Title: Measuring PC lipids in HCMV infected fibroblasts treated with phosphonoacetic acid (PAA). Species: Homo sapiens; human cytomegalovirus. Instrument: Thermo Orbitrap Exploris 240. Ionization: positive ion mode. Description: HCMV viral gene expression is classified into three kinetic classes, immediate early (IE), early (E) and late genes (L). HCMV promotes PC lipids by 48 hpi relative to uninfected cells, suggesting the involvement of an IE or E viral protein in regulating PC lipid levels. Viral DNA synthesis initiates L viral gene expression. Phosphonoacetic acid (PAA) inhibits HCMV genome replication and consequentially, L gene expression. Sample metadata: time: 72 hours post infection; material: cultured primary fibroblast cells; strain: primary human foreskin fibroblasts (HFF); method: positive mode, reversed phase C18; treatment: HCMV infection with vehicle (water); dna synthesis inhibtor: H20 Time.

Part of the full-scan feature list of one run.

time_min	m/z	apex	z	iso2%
18.91	511.8471	9.1e4	-	-
18.91	545.4392	7.3e4	-	-
18.91	801.5687	6.8e4	-	-
18.91	515.4244	6.5e4	-	-
18.91	517.4468	6.4e4	-	-
18.92	303.2253	3.8e5	-	-
18.94	289.2097	2.7e5	-	-
18.94	574.4465	8.4e4	-	-
18.96	217.1071	6.5e4	-	-
18.97	805.5496	1.4e5	-	-
18.97	685.4351	7.4e4	-	-
18.99	533.4026	8.5e4	-	-
18.99	210.1853	6.1e4	-	-
19.02	447.3467	1.2e5	-	-
19.02	470.8117	8.2e4	-	-
19.05	515.8906	7.4e4	-	-
19.07	738.5495	8.5e4	-	-
19.07	236.1726	7.9e4	-	-
19.08	590.4331	2.2e5	-	-
19.08	425.4464	1.2e5	-	-
19.08	549.2406	1.1e5	-	-
19.10	547.4184	7.5e4	-	-
19.10	209.0808	7.4e4	-	-
19.10	482.0208	6.5e4	-	-
19.10	485.4674	6.2e4	-	-
19.13	724.5336	9.1e4	-	-
19.13	262.0503	7.8e4	-	-
19.13	507.4235	6.9e4	-	-
19.13	545.4394	6.9e4	-	-
19.13	281.1653	6.7e4	-	-
19.13	371.1017	6.7e4	-	-
19.15	591.4816	8.1e4	-	-
19.17	200.2009	6.1e5	-	-
19.17	489.3127	7.3e4	-	-
19.18	408.7878	7.9e4	-	-
19.18	468.3889	7.8e4	-	-
19.18	363.9442	6.8e4	-	-
19.20	593.5979	9.9e4	-	-
19.20	556.4417	8.8e4	-	-
19.20	208.2060	6.2e4	-	-
